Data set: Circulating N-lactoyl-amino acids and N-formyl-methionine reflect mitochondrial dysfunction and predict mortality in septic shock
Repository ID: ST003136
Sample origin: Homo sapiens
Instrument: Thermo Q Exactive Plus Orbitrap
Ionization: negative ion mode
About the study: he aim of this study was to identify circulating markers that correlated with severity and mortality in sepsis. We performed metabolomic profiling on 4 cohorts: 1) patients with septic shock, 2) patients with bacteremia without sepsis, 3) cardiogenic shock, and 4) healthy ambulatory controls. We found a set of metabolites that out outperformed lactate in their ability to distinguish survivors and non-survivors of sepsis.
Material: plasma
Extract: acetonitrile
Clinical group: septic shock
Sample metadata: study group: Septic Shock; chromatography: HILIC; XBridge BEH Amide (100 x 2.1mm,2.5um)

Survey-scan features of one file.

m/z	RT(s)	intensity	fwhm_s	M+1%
344.017	542	8.8e4	60	-
344.013	542	7.4e4	45	-
190.036	543	2.2e5	82	-
112.040	543	7.7e4	208	-
343.004	544	9.4e4	53	-
508.001	544	7.3e4	61	-
485.199	544	6.4e4	24	27
200.986	561	1.6e5	138	-
191.012	565	7.3e4	38	-
91.030	566	2.1e5	72	-
174.947	583	4.2e5	279	-
191.013	583	6.1e4	20	-
155.002	597	1.2e6	75	-
278.932	598	5.7e4	259	-
328.984	608	7.0e4	213	-
345.015	608	5.1e4	237	-
282.958	614	1.9e5	246	-
286.974	614	5.8e4	184	-
178.973	619	6.0e5	280	-
122.025	628	6.3e4	18	-
298.932	632	1.2e5	250	-
91.030	634	1.8e5	14	-
166.984	642	6.1e5	334	-
364.961	644	8.8e4	239	-
247.990	648	5.6e4	181	-
380.935	661	5.8e4	235	-
122.025	663	6.2e4	22	-
173.957	664	3.8e5	277	-
305.023	664	8.6e4	298	-
246.950	674	5.4e4	243	-
89.025	676	1.0e6	134	-
223.020	676	1.7e5	383	-
256.950	677	6.5e4	274	-
122.025	677	6.1e4	13	-
194.946	680	1.1e5	307	-
78.959	681	4.5e5	11	-
114.934	681	6.4e4	222	-
116.929	682	1.1e6	205	-
195.906	684	2.3e5	99	-
196.903	685	6.4e4	100	-
272.883	688	2.3e5	96	-
78.959	690	4.3e5	33	-
117.929	690	1.3e5	248	-
192.911	694	7.9e4	95	-
234.914	702	7.6e4	244	-
99.926	707	5.6e4	289	-
252.924	711	1.2e5	244	-
116.929	716	1.1e6	55	-
155.002	718	1.2e6	18	-
89.025	723	1.0e6	55	-
91.030	724	1.3e5	8	-
143.916	730	1.6e5	220	-
155.002	731	1.2e6	12	-
91.030	732	1.2e5	16	-
89.025	744	1.0e6	16	-
155.002	749	1.2e6	17	-
155.002	761	1.2e6	7	-
89.025	761	9.8e5	11	-
96.970	771	8.9e5	57	-
173.957	773	4.3e5	41	-
89.025	788	9.4e5	28	-
119.035	790	5.4e5	42	-
155.002	794	1.3e6	34	-
173.957	809	5.4e5	34	-
89.025	810	9.5e5	19	-
166.984	814	6.1e5	15	-
173.957	814	5.6e5	5	-
91.030	816	1.2e5	36	-
135.030	817	1.1e5	88	-
89.025	819	9.0e5	12	-
173.957	822	5.7e5	8	-
89.025	841	9.4e5	37	-
292.946	841	2.6e5	146	-
172.951	845	5.5e4	50	-
273.891	846	1.2e5	181	-
467.141	846	6.6e4	11	37
293.176	847	4.0e5	9	19
91.030	847	2.0e5	15	-
246.958	851	5.2e4	145	-
91.030	853	3.5e5	5	-
265.148	853	1.5e5	4	-
132.868	853	6.7e4	9	-
173.957	854	6.7e5	21	-
234.976	854	4.4e5	58	6
240.871	854	2.3e5	12	-
325.184	854	2.3e5	7	-
311.169	854	2.0e5	5	-
237.871	854	1.6e5	12	-
238.870	854	1.6e5	12	-
234.872	854	1.3e5	10	-
227.202	854	1.1e5	5	-
236.871	854	9.1e4	10	-
242.873	854	9.0e4	10	-
241.217	854	8.3e4	4	-
239.872	854	8.1e4	10	-
268.942	854	5.5e4	10	-
130.041	855	1.2e5	10	-
120.057	855	1.0e5	17	-
339.200	855	1.0e5	5	-
281.249	855	9.0e4	5	-
116.025	855	7.6e4	10	-
269.249	855	7.2e4	5	-
316.979	855	5.7e4	35	-
222.968	855	5.2e4	105	-
283.264	856	1.2e6	7	21
352.213	856	1.5e5	7	-
220.971	856	1.2e5	125	-
144.057	856	7.6e4	9	-
231.979	856	7.5e4	21	-
132.057	856	7.2e4	14	-
235.122	856	5.5e4	7	-
304.928	858	1.6e5	94	-
142.041	858	8.3e4	12	-
134.047	858	6.9e4	25	-
166.984	860	1.2e6	78	-
89.025	860	8.3e5	14	-
228.005	860	6.3e4	85	-
229.002	860	5.6e4	62	-
252.979	860	5.4e4	71	-
232.925	862	8.9e5	138	-
227.005	862	6.7e5	116	-
244.961	862	1.4e5	104	-
250.982	862	1.2e5	85	-
122.025	862	7.4e4	186	-
232.979	863	1.0e6	158	-
119.035	863	6.5e5	62	-
391.289	863	8.4e4	9	23
173.957	864	7.8e5	10	-
174.955	866	5.4e5	141	-
285.990	866	8.8e4	53	-
233.924	867	1.4e5	131	-
167.983	867	1.3e5	67	-
172.950	867	7.2e4	52	-
181.010	868	3.8e5	51	5
168.981	868	7.9e4	69	-
262.955	868	7.0e4	51	-
122.025	869	8.2e4	18	-
246.981	871	1.6e5	44	-
233.978	871	1.0e5	142	-
234.922	871	9.4e4	123	-
336.964	873	6.6e4	48	-
329.031	876	6.0e4	39	-
184.994	876	5.1e4	65	-
173.957	882	8.2e5	29	15
248.987	882	9.7e4	52	-
196.903	882	8.4e4	49	-
257.016	882	8.3e4	61	-
374.328	884	7.8e4	9	32
156.944	884	7.3e4	104	-
172.966	884	6.1e4	129	-
256.961	885	1.8e5	52	-
313.053	885	8.9e4	34	20
370.869	885	8.2e4	109	27
315.042	886	1.0e6	43	11
196.994	888	1.1e6	57	-
348.935	888	8.5e4	27	26
293.891	888	6.0e4	51	-
209.934	889	1.1e5	106	-
338.895	890	6.6e4	40	-
234.872	892	1.1e5	16	-
242.873	892	6.6e4	13	-
236.870	892	6.4e4	14	-
239.872	892	6.2e4	16	-
208.935	893	1.1e6	111	-
154.947	893	1.1e6	122	-
210.932	893	4.6e5	111	-
288.909	893	1.2e5	122	-
197.994	893	1.2e5	57	16
155.947	893	1.1e5	106	-
198.991	893	8.0e4	55	-
74.025	893	6.7e4	6	-
312.899	893	6.3e4	75	-
414.876	893	5.7e4	19	37
396.865	893	5.6e4	26	28
336.899	894	5.3e5	39	-
310.902	894	4.5e5	97	-
292.892	894	3.1e5	86	-
254.961	894	3.1e5	55	-
286.912	894	2.4e5	134	-
418.902	894	1.3e5	47	28
311.902	894	9.1e4	100	-
314.929	894	6.6e4	57	-
334.939	894	6.5e4	52	-
276.943	898	5.6e4	53	-
122.025	903	7.3e4	43	-
270.943	903	5.7e4	27	-
74.025	919	6.8e4	15	-
